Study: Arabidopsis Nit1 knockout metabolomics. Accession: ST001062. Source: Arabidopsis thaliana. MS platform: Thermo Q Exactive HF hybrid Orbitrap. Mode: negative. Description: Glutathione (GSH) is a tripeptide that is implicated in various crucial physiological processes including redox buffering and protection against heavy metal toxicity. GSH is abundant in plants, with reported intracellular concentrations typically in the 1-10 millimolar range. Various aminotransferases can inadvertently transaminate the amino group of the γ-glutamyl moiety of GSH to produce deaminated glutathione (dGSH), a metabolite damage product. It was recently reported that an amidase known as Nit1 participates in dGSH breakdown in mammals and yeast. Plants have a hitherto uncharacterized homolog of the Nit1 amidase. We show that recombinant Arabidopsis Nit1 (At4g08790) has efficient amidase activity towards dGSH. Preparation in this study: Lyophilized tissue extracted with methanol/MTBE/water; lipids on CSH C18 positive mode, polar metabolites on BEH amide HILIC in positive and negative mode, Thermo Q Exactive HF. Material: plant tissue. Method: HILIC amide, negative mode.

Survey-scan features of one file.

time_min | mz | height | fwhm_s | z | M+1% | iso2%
8.55 | 118.997 | 4.4e5 | 6 | - | - | -
8.55 | 103.002 | 4.3e5 | 4 | - | - | -
8.55 | 383.106 | 4.3e5 | 3 | - | - | -
8.55 | 211.024 | 3.5e5 | 2 | - | - | -
8.55 | 218.067 | 3.3e5 | 5 | - | - | -
8.55 | 144.029 | 3.2e5 | 2 | - | - | -
8.56 | 133.007 | 1.1e6 | 15 | - | - | -
8.56 | 133.041 | 1.1e6 | 8 | - | - | -
8.56 | 237.044 | 9.6e5 | 11 | - | - | -
8.56 | 517.164 | 7.4e5 | 7 | - | - | -
8.56 | 72.992 | 7.4e5 | 4 | - | - | -
8.56 | 174.040 | 6.6e5 | 13 | - | - | -
8.56 | 284.041 | 5.9e5 | 4 | - | - | -
8.56 | 217.083 | 5.7e5 | 3 | - | - | -
8.56 | 204.051 | 5.0e5 | 4 | - | - | -
8.56 | 261.025 | 4.4e5 | 3 | - | - | -
8.56 | 419.047 | 3.8e5 | 3 | - | - | -
8.56 | 261.073 | 3.0e5 | 2 | - | - | -
8.56 | 167.034 | 2.9e5 | 3 | - | - | -
8.56 | 400.111 | 2.7e5 | 3 | - | - | -
8.57 | 233.030 | 6.8e5 | 5 | - | - | -
8.57 | 353.037 | 5.4e5 | 5 | - | - | -
8.57 | 455.098 | 4.7e5 | 3 | - | - | -
8.57 | 302.072 | 4.4e5 | 2 | - | - | -
8.57 | 273.025 | 4.1e5 | 4 | - | - | -
8.57 | 244.963 | 3.9e5 | 2 | - | - | -
8.57 | 232.046 | 3.3e5 | 4 | - | - | -
8.57 | 371.106 | 3.2e5 | 2 | - | - | -
8.57 | 344.110 | 3.1e5 | 2 | - | - | -
8.58 | 251.041 | 4.2e6 | 4 | 1 | 8 | 4
8.58 | 221.066 | 2.8e6 | 4 | - | - | -
8.58 | 163.024 | 2.5e6 | 6 | - | - | -
8.58 | 188.056 | 1.2e6 | 5 | - | - | -
8.58 | 241.047 | 9.0e5 | 6 | - | - | -
8.58 | 332.084 | 8.5e5 | 3 | - | - | -
8.58 | 114.018 | 8.0e5 | 2 | - | - | -
8.58 | 145.013 | 7.0e5 | 5 | - | - | -
8.58 | 404.105 | 6.3e5 | 3 | - | - | -
8.58 | 225.004 | 5.9e5 | 6 | - | - | -
8.58 | 255.054 | 4.8e5 | 5 | - | - | -
8.58 | 233.078 | 4.4e5 | 5 | - | - | -
8.58 | 271.058 | 4.2e5 | 2 | - | - | -
8.58 | 248.078 | 3.6e5 | 3 | - | - | -
8.58 | 331.089 | 3.4e5 | 2 | - | - | -
8.58 | 390.098 | 3.4e5 | 2 | - | - | -
8.58 | 278.069 | 3.3e5 | 2 | - | - | -
8.58 | 274.057 | 3.1e5 | 3 | - | - | -
8.58 | 335.026 | 3.0e5 | 6 | - | - | -
8.58 | 343.099 | 3.0e5 | 3 | - | - | -
8.58 | 197.055 | 2.8e5 | 4 | - | - | -
8.58 | 260.025 | 3.9e5 | 2 | - | - | -
8.59 | 445.143 | 3.2e5 | 3 | - | - | -
8.59 | 437.117 | 3.0e5 | 2 | - | - | -
8.59 | 216.023 | 2.6e5 | 2 | - | - | -
8.60 | 196.054 | 1.5e6 | 14 | - | - | -
8.60 | 329.083 | 1.2e6 | 3 | - | - | -
8.60 | 224.056 | 8.2e5 | 10 | - | - | -
8.60 | 254.982 | 6.0e5 | 2 | - | - | -
8.60 | 133.021 | 4.4e5 | 7 | - | - | -
8.60 | 306.077 | 3.3e5 | 2 | - | - | -
8.60 | 110.984 | 3.2e5 | 4 | - | - | -
8.60 | 295.067 | 3.1e5 | 3 | - | - | -
8.60 | 265.039 | 2.7e5 | 7 | - | - | -
8.60 | 277.115 | 2.6e5 | 2 | - | - | -
8.60 | 401.142 | 7.9e5 | 3 | - | - | -
8.60 | 248.023 | 4.3e5 | 3 | - | - | -
8.61 | 131.458 | 6.4e5 | 3 | - | - | -
8.61 | 269.088 | 3.7e5 | 3 | - | - | -
8.61 | 213.078 | 3.5e5 | 5 | - | - | -
8.61 | 129.233 | 3.4e5 | 2 | - | - | -
8.61 | 132.896 | 3.3e5 | 3 | - | - | -
8.62 | 285.082 | 3.5e6 | 3 | 1 | 7 | -
8.62 | 148.060 | 1.5e6 | 3 | - | - | -
8.62 | 111.019 | 1.4e6 | 3 | - | - | -
8.62 | 70.028 | 1.1e6 | 3 | - | - | -
8.62 | 301.056 | 1.0e6 | 3 | - | - | -
8.62 | 72.992 | 9.3e5 | 4 | - | - | -
8.62 | 130.633 | 5.3e5 | 3 | - | - | -
8.62 | 71.024 | 5.0e5 | 3 | - | - | -
8.62 | 132.898 | 4.5e5 | 3 | - | - | -
8.62 | 271.974 | 4.2e5 | 2 | - | - | -
8.62 | 96.008 | 3.7e5 | 3 | - | - | -
8.62 | 63.991 | 3.3e5 | 2 | - | - | -
8.62 | 87.055 | 2.8e5 | 2 | - | - | -
8.62 | 473.163 | 3.2e6 | 2 | 1 | 15 | -
8.62 | 266.071 | 1.2e6 | 5 | 1 | 9 | -
8.62 | 186.051 | 1.1e6 | 2 | - | - | -
8.62 | 100.932 | 6.6e5 | 6 | - | - | -
8.62 | 194.041 | 5.9e5 | 2 | - | - | -
8.62 | 131.459 | 5.3e5 | 3 | - | - | -
8.62 | 129.231 | 4.2e5 | 3 | - | - | -
8.62 | 199.033 | 4.2e5 | 3 | - | - | -
8.63 | 300.081 | 1.4e6 | 1 | - | - | -
8.63 | 277.104 | 7.7e5 | 5 | - | - | -
8.63 | 387.115 | 2.9e5 | 2 | - | - | -
8.64 | 194.012 | 9.8e5 | 3 | - | - | -
8.65 | 108.011 | 1.3e6 | 3 | - | - | -
8.65 | 150.022 | 1.1e6 | 4 | - | - | -
8.65 | 130.047 | 3.3e5 | 3 | - | - | -
8.65 | 488.163 | 2.4e6 | 4 | 1 | 23 | -
8.65 | 182.996 | 2.1e6 | 5 | - | - | -
8.65 | 287.035 | 2.0e6 | 2 | - | - | -
8.65 | 292.068 | 1.9e6 | 3 | - | - | -
8.65 | 336.094 | 7.3e5 | 6 | - | - | -
8.65 | 148.226 | 6.9e5 | 3 | - | - | -
8.65 | 151.076 | 6.0e5 | 3 | - | - | -
8.65 | 269.024 | 4.3e5 | 1 | - | - | -
8.65 | 238.075 | 4.1e5 | 2 | - | - | -
8.65 | 85.028 | 3.7e5 | 9 | - | - | -
8.65 | 253.039 | 3.3e5 | 5 | - | - | -
8.65 | 262.076 | 3.1e5 | 4 | - | - | -
8.65 | 213.017 | 3.0e5 | 2 | - | - | -
8.66 | 215.032 | 1.5e6 | 4 | - | - | -
8.66 | 331.055 | 1.4e6 | 3 | - | - | -
8.66 | 148.225 | 9.5e5 | 3 | - | - | -
8.66 | 234.025 | 9.0e5 | 5 | - | - | -
8.66 | 132.986 | 7.5e5 | 5 | - | - | -
8.66 | 145.559 | 7.2e5 | 4 | - | - | -
8.66 | 105.074 | 7.0e5 | 3 | - | - | -
8.66 | 183.970 | 6.3e5 | 3 | - | - | -
8.66 | 325.114 | 5.1e5 | 5 | - | - | -
8.66 | 353.037 | 5.0e5 | 4 | - | - | -
8.66 | 383.115 | 4.6e5 | 2 | - | - | -
8.66 | 228.051 | 4.3e5 | 2 | - | - | -
8.66 | 271.058 | 4.1e5 | 5 | - | - | -
8.66 | 598.095 | 4.0e5 | 2 | - | - | -
8.66 | 147.042 | 3.3e6 | 3 | - | - | -
8.66 | 187.941 | 1.1e6 | 5 | - | - | -
8.66 | 301.020 | 1.1e6 | 3 | - | - | -
8.66 | 143.912 | 9.4e5 | 2 | - | - | -
8.66 | 148.057 | 8.7e5 | 3 | - | - | -
8.66 | 306.049 | 7.3e5 | 8 | - | - | -
8.66 | 265.057 | 6.8e5 | 5 | - | - | -
8.66 | 241.047 | 6.0e5 | 9 | - | - | -
8.66 | 192.023 | 5.8e5 | 10 | - | - | -
8.66 | 105.018 | 5.0e5 | 4 | - | - | -
8.66 | 318.100 | 4.2e5 | 2 | - | - | -
8.67 | 231.931 | 3.7e6 | 6 | - | - | -
8.67 | 129.018 | 2.3e6 | 5 | - | - | -
8.67 | 221.066 | 2.2e6 | 6 | - | - | -
8.67 | 275.041 | 2.1e6 | 5 | 1 | 10 | -
8.67 | 87.007 | 1.2e6 | 6 | - | - | -
8.67 | 71.012 | 1.2e6 | 4 | - | - | -
8.67 | 235.046 | 1.0e6 | 6 | - | - | -
8.67 | 337.063 | 8.3e5 | 3 | - | - | -
8.67 | 120.011 | 5.7e5 | 5 | - | - | -
8.67 | 155.045 | 4.8e5 | 2 | - | - | -
8.67 | 219.051 | 4.0e5 | 5 | - | - | -
8.68 | 316.068 | 1.3e6 | 2 | - | - | -
8.68 | 175.024 | 1.1e6 | 6 | - | - | -
8.68 | 283.049 | 1.1e6 | 5 | - | - | -
8.68 | 202.035 | 9.5e5 | 5 | - | - | -
8.68 | 99.008 | 9.4e5 | 2 | - | - | -
8.68 | 158.045 | 9.1e5 | 6 | - | - | -
8.68 | 238.065 | 7.9e5 | 8 | - | - | -
8.68 | 319.031 | 7.7e5 | 5 | - | - | -
8.68 | 161.008 | 7.4e5 | 6 | - | - | -
8.68 | 245.971 | 6.7e5 | 3 | - | - | -
8.68 | 237.019 | 5.8e5 | 3 | - | - | -
8.68 | 194.049 | 5.8e5 | 5 | - | - | -
8.68 | 174.076 | 5.6e5 | 3 | - | - | -
8.68 | 352.071 | 5.5e5 | 2 | - | - | -
8.68 | 232.932 | 4.7e5 | 2 | - | - | -
8.68 | 286.050 | 4.4e5 | 2 | - | - | -
8.68 | 236.078 | 4.3e5 | 3 | - | - | -
8.68 | 146.531 | 4.3e5 | 4 | - | - | -
8.68 | 286.974 | 4.1e5 | 2 | - | - | -
8.68 | 96.044 | 4.0e5 | 5 | - | - | -
8.68 | 324.076 | 3.9e5 | 2 | - | - | -
8.68 | 145.562 | 3.8e5 | 4 | - | - | -
8.69 | 131.081 | 3.8e6 | 1 | - | - | -
8.70 | 280.104 | 1.0e6 | 6 | 1 | 13 | -
8.70 | 321.142 | 1.0e6 | 3 | - | - | -
8.70 | 286.105 | 5.1e5 | 3 | - | - | -
8.70 | 217.083 | 5.1e5 | 3 | - | - | -
8.70 | 219.098 | 4.8e5 | 2 | - | - | -
8.70 | 179.996 | 2.5e5 | 2 | - | - | -
8.71 | 278.052 | 2.1e6 | 3 | - | - | -
8.71 | 193.035 | 1.8e6 | 7 | - | - | -
8.71 | 248.078 | 1.3e6 | 4 | 1 | 12 | -
8.71 | 227.115 | 1.2e6 | 3 | - | - | -
8.71 | 343.124 | 8.2e5 | 3 | 1 | 15 | -
8.71 | 516.205 | 7.8e5 | 3 | 1 | 25 | -
8.71 | 371.166 | 6.1e5 | 2 | - | - | -
8.71 | 132.085 | 6.1e5 | 3 | - | - | -
8.71 | 263.060 | 6.0e5 | 6 | - | - | -
8.71 | 231.023 | 4.0e5 | 7 | - | - | -
8.71 | 272.066 | 2.9e5 | 3 | - | - | -
8.71 | 218.067 | 2.9e5 | 6 | - | - | -
8.71 | 132.029 | 2.9e5 | 6 | - | - | -
8.71 | 252.044 | 2.8e5 | 7 | - | - | -
8.71 | 306.142 | 2.7e5 | 2 | - | - | -
8.71 | 237.084 | 2.1e6 | 3 | 1 | 6 | -
8.71 | 242.052 | 8.4e5 | 4 | - | - | -
8.71 | 259.066 | 6.5e5 | 2 | - | - | -
8.71 | 218.030 | 2.5e5 | 4 | - | - | -
8.73 | 133.042 | 3.6e5 | 4 | - | - | -
8.74 | 162.076 | 4.8e5 | 3 | - | - | -
8.74 | 389.145 | 4.8e5 | 3 | - | - | -
8.75 | 267.072 | 2.1e6 | 3 | 1 | 8 | -
8.75 | 556.165 | 1.5e6 | 2 | 1 | 19 | -
8.75 | 507.157 | 4.9e5 | 3 | 1 | 16 | -
8.75 | 112.984 | 4.2e5 | 5 | - | - | -
8.75 | 133.020 | 4.2e5 | 2 | - | - | -
8.75 | 429.105 | 3.8e5 | 2 | - | - | -
8.75 | 232.046 | 2.8e5 | 8 | - | - | -
8.75 | 604.174 | 2.6e5 | 3 | - | - | -
8.75 | 133.016 | 8.3e5 | 3 | - | - | -
8.75 | 299.026 | 5.3e5 | 3 | - | - | -
8.75 | 477.113 | 5.3e5 | 3 | - | - | -
8.77 | 133.019 | 3.0e5 | 3 | - | - | -
8.78 | 146.965 | 1.7e6 | 4 | - | - | -
8.78 | 254.015 | 3.0e5 | 6 | - | - | -
8.79 | 91.002 | 2.0e6 | 27 | - | - | -
8.79 | 219.098 | 1.1e6 | 3 | 1 | 11 | -
8.80 | 113.034 | 1.1e6 | 4 | 1 | 3 | 3
8.80 | 133.049 | 6.8e5 | 3 | - | - | -
8.80 | 161.045 | 5.7e5 | 24 | - | - | -
8.81 | 145.061 | 3.4e6 | 6 | 1 | 6 | 4
8.81 | 269.088 | 3.4e6 | 3 | 1 | 8 | 2
8.81 | 306.077 | 3.2e6 | 2 | 1 | 11 | 3
8.81 | 483.105 | 2.5e6 | 2 | 1 | 20 | 15
8.81 | 267.072 | 1.4e6 | 3 | 1 | 11 | -
8.81 | 119.034 | 6.7e5 | 5 | - | - | -
8.81 | 401.142 | 5.7e5 | 3 | 1 | 19 | -
8.81 | 435.136 | 5.7e5 | 4 | 1 | 19 | -
8.81 | 131.034 | 4.8e5 | 4 | - | - | -
8.81 | 210.070 | 4.5e5 | 6 | 1 | 23 | -
8.81 | 113.023 | 4.5e5 | 3 | - | - | -
8.81 | 473.163 | 3.3e5 | 4 | 1 | 23 | -
8.81 | 251.077 | 3.2e5 | 2 | - | - | -
8.81 | 278.088 | 2.7e5 | 7 | - | - | -
8.82 | 404.105 | 3.9e6 | 6 | 1 | 16 | -
8.82 | 387.115 | 2.8e6 | 5 | 1 | 14 | 3
8.82 | 89.023 | 1.5e6 | 5 | 1 | 3 | -
8.82 | 341.109 | 8.6e5 | 3 | 1 | 13 | -
8.82 | 165.031 | 4.9e5 | 6 | - | - | -
8.82 | 165.001 | 4.8e5 | 3 | - | - | -
8.82 | 403.110 | 2.8e5 | 4 | - | - | -
8.82 | 101.023 | 1.5e6 | 14 | 1 | 5 | -
8.83 | 163.060 | 3.0e6 | 6 | - | - | -
8.83 | 105.018 | 6.4e5 | 6 | - | - | -
8.83 | 180.059 | 5.7e5 | 6 | 1 | 20 | -
8.83 | 165.033 | 4.5e5 | 6 | - | - | -
8.83 | 165.077 | 4.4e5 | 5 | - | - | -
8.84 | 171.006 | 2.7e6 | 4 | 1 | 3 | -
8.84 | 224.077 | 2.0e6 | 3 | 1 | 9 | -
8.84 | 112.984 | 7.7e5 | 15 | - | - | -
8.84 | 100.039 | 7.7e5 | 4 | - | - | -
8.84 | 118.050 | 7.0e5 | 6 | - | - | -
8.84 | 160.061 | 6.0e5 | 4 | - | - | -
8.84 | 223.046 | 2.8e5 | 6 | - | - | -
8.84 | 216.023 | 2.6e5 | 8 | - | - | -
8.85 | 146.965 | 2.6e6 | 2 | - | - | -
8.85 | 104.034 | 2.4e6 | 4 | - | - | -
8.86 | 255.106 | 3.7e6 | 7 | 1 | 6 | 2
8.86 | 239.077 | 1.7e6 | 7 | 1 | 10 | -
8.86 | 201.135 | 1.5e6 | 3 | 1 | 8 | -
8.86 | 228.036 | 1.1e6 | 5 | - | - | -
8.86 | 217.992 | 8.9e5 | 6 | - | - | -
8.86 | 87.007 | 7.5e5 | 5 | - | - | -
8.86 | 358.158 | 6.9e5 | 5 | 1 | 12 | -
8.86 | 224.068 | 5.9e5 | 3 | - | - | -
8.86 | 212.041 | 4.5e5 | 4 | - | - | -
8.86 | 175.072 | 3.7e5 | 3 | - | - | -
8.86 | 206.067 | 3.6e5 | 5 | - | - | -
8.86 | 154.998 | 3.5e5 | 7 | - | - | -
8.87 | 291.047 | 8.1e5 | 4 | 1 | 10 | -
8.88 | 346.056 | 1.6e6 | 4 | 1 | 10 | -
8.90 | 317.055 | 3.5e6 | 2 | 1 | 9 | 4
8.90 | 250.018 | 9.8e5 | 5 | 1 | 5 | -
8.90 | 104.034 | 7.4e5 | 8 | - | - | -
8.90 | 280.029 | 3.3e5 | 5 | 1 | 13 | -
8.91 | 406.121 | 1.8e6 | 2 | 1 | 14 | 3
8.91 | 299.100 | 1.3e6 | 3 | 1 | 11 | -
8.91 | 164.056 | 6.5e5 | 3 | - | - | -
8.91 | 343.125 | 4.3e5 | 3 | 1 | 10 | -
8.91 | 254.015 | 3.4e5 | 3 | - | - | -
8.91 | 389.131 | 2.8e5 | 3 | 1 | 24 | -
8.92 | 131.045 | 1.4e6 | 8 | - | - | -
8.94 | 91.002 | 2.0e6 | 7 | - | - | -
8.94 | 134.017 | 1.7e6 | 8 | - | - | -
8.94 | 243.018 | 1.3e6 | 6 | - | - | -
8.94 | 217.083 | 6.1e5 | 3 | 1 | 8 | -
8.94 | 328.059 | 3.9e5 | 4 | - | - | -
8.94 | 469.089 | 3.3e5 | 2 | 1 | 18 | -
8.94 | 76.519 | 2.9e5 | 3 | - | - | -
8.95 | 330.068 | 4.3e5 | 3 | - | - | -
8.95 | 613.161 | 3.4e5 | 3 | - | - | -
8.96 | 474.059 | 2.9e5 | 3 | - | - | -
8.97 | 78.958 | 6.2e5 | 2 | - | - | -
8.97 | 166.974 | 1.7e6 | 5 | 1 | 4 | -
8.97 | 133.017 | 5.2e5 | 2 | - | - | -
8.97 | 249.055 | 2.9e5 | 3 | - | - | -
8.98 | 91.002 | 1.9e6 | 3 | - | - | -
8.98 | 323.029 | 1.6e6 | 3 | 1 | 10 | -
8.98 | 135.017 | 4.3e5 | 11 | - | - | -
8.98 | 370.110 | 4.2e5 | 4 | - | - | -
8.98 | 229.083 | 4.1e5 | 3 | - | - | -
8.98 | 133.042 | 2.7e5 | 11 | - | - | -
9.00 | 229.012 | 4.9e5 | 7 | 1 | 4 | -
9.01 | 113.034 | 8.4e5 | 2 | 1 | 6 | -
9.01 | 410.061 | 3.7e5 | 3 | - | - | -
9.02 | 485.164 | 4.0e6 | 2 | 1 | 19 | 3
9.02 | 224.067 | 1.6e6 | 3 | 1 | 8 | -
9.02 | 507.146 | 7.1e5 | 3 | 1 | 22 | -
9.02 | 264.060 | 4.6e5 | 4 | - | - | -
9.02 | 60.519 | 3.5e5 | 3 | - | - | -
9.02 | 438.137 | 3.4e5 | 4 | 1 | 18 | -
9.02 | 480.148 | 3.0e5 | 4 | 1 | 20 | -
9.02 | 243.075 | 2.8e5 | 3 | - | - | -
9.02 | 187.941 | 2.8e5 | 14 | - | - | -
9.04 | 91.002 | 1.9e6 | 3 | 1 | 4 | 1
9.04 | 164.056 | 3.3e5 | 3 | - | - | -
9.04 | 276.073 | 3.2e5 | 4 | - | - | -
9.05 | 391.110 | 6.2e5 | 5 | - | - | -
9.05 | 146.965 | 3.0e5 | 2 | - | - | -
9.06 | 213.078 | 3.1e5 | 27 | - | - | -
9.07 | 134.042 | 7.2e5 | 1 | - | - | -
9.07 | 217.007 | 4.1e5 | 4 | - | - | -
9.07 | 433.120 | 3.0e5 | 11 | 1 | 20 | -
9.07 | 195.039 | 2.8e5 | 3 | - | - | -
9.07 | 128.034 | 1.9e6 | 4 | - | - | -
9.07 | 251.041 | 1.9e6 | 11 | 1 | 9 | 8
9.07 | 166.974 | 1.2e6 | 3 | - | - | -
9.07 | 168.980 | 1.1e6 | 3 | - | - | -
9.07 | 232.046 | 9.4e5 | 5 | 1 | 6 | -
9.07 | 75.007 | 7.6e5 | 4 | - | - | -
9.07 | 163.024 | 7.4e5 | 12 | - | - | -
9.07 | 385.045 | 7.0e5 | 3 | - | - | -
9.07 | 319.031 | 6.6e5 | 4 | 1 | 14 | -
9.07 | 241.046 | 6.3e5 | 5 | - | - | -
9.07 | 203.067 | 6.1e5 | 6 | - | - | -
9.07 | 177.040 | 5.8e5 | 5 | - | - | -
9.07 | 353.036 | 4.4e5 | 5 | - | - | -
9.07 | 302.136 | 3.3e5 | 2 | - | - | -
9.07 | 474.147 | 2.7e5 | 3 | - | - | -
9.08 | 87.007 | 8.4e5 | 5 | - | - | -
9.08 | 290.069 | 4.6e5 | 3 | - | - | -
9.08 | 88.987 | 3.2e5 | 4 | - | - | -
9.09 | 287.050 | 1.7e6 | 4 | 1 | 10 | -
9.09 | 193.035 | 1.5e6 | 10 | - | - | -
9.09 | 114.018 | 1.5e6 | 3 | - | - | -
9.09 | 134.042 | 1.5e6 | 3 | - | - | -
9.09 | 91.058 | 1.3e6 | 3 | - | - | -
9.09 | 278.052 | 8.8e5 | 4 | 1 | 9 | -
9.09 | 71.012 | 7.9e5 | 4 | - | - | -
9.09 | 301.020 | 5.8e5 | 3 | - | - | -
9.09 | 335.026 | 5.2e5 | 3 | 1 | 9 | -
9.09 | 415.056 | 4.6e5 | 3 | - | - | -
9.09 | 297.083 | 4.1e5 | 4 | - | - | -
9.09 | 303.024 | 4.0e5 | 3 | - | - | -
9.09 | 105.018 | 3.6e5 | 5 | - | - | -
9.09 | 234.025 | 2.8e5 | 3 | - | - | -
9.09 | 272.992 | 2.8e5 | 4 | - | - | -
9.09 | 161.056 | 2.6e5 | 3 | - | - | -
9.10 | 307.115 | 3.5e6 | 4 | 1 | 11 | -
9.10 | 275.041 | 1.2e6 | 4 | 1 | 10 | -
9.10 | 293.099 | 1.1e6 | 3 | 1 | 6 | -
9.10 | 101.023 | 1.0e6 | 6 | - | - | -
9.10 | 231.931 | 1.0e6 | 14 | - | - | -
9.10 | 271.050 | 8.9e5 | 3 | 1 | 8 | -
9.10 | 218.012 | 6.9e5 | 3 | - | - | -
9.10 | 89.023 | 6.2e5 | 9 | - | - | -
9.10 | 209.030 | 5.9e5 | 4 | - | - | -
9.10 | 223.046 | 5.8e5 | 3 | - | - | -
9.10 | 235.046 | 4.9e5 | 4 | - | - | -
9.10 | 308.099 | 4.8e5 | 4 | - | - | -
9.10 | 202.035 | 4.7e5 | 4 | - | - | -
9.10 | 100.932 | 3.5e5 | 16 | - | - | -
9.10 | 220.046 | 2.9e5 | 4 | - | - | -
9.10 | 309.047 | 2.8e5 | 4 | - | - | -
9.10 | 315.097 | 6.3e5 | 3 | - | - | -
9.11 | 134.016 | 1.6e6 | 6 | - | - | -
9.11 | 111.008 | 5.6e5 | 4 | - | - | -
9.11 | 173.008 | 5.3e5 | 6 | - | - | -
9.11 | 245.054 | 4.3e5 | 2 | - | - | -
9.11 | 266.088 | 3.2e5 | 3 | - | - | -
9.12 | 187.119 | 4.0e6 | 2 | 1 | 7 | -
9.12 | 168.042 | 3.6e6 | 3 | 1 | 5 | -
9.12 | 78.957 | 1.0e6 | 2 | - | - | -
9.12 | 369.085 | 4.4e5 | 3 | - | - | -
9.12 | 118.997 | 4.3e5 | 5 | - | - | -
9.12 | 225.004 | 3.4e5 | 6 | - | - | -
9.12 | 399.095 | 3.0e5 | 3 | - | - | -
9.12 | 413.074 | 3.0e5 | 1 | - | - | -
9.12 | 339.074 | 2.9e5 | 2 | - | - | -
9.12 | 273.025 | 2.7e5 | 4 | - | - | -
9.13 | 230.007 | 9.3e5 | 3 | - | - | -
9.13 | 417.035 | 5.2e5 | 1 | - | - | -
9.13 | 293.028 | 5.0e5 | 1 | - | - | -
9.13 | 335.039 | 3.7e5 | 1 | - | - | -
9.13 | 140.011 | 5.2e5 | 12 | - | - | -
9.13 | 285.097 | 2.7e5 | 2 | - | - | -
9.14 | 280.036 | 2.1e6 | 3 | - | - | -
9.14 | 475.990 | 1.2e6 | 6 | - | - | -
9.14 | 573.967 | 4.2e5 | 9 | - | - | -
9.14 | 439.086 | 4.1e5 | 3 | - | - | -
9.14 | 250.093 | 4.0e5 | 2 | - | - | -
9.15 | 378.013 | 7.6e5 | 3 | - | - | -
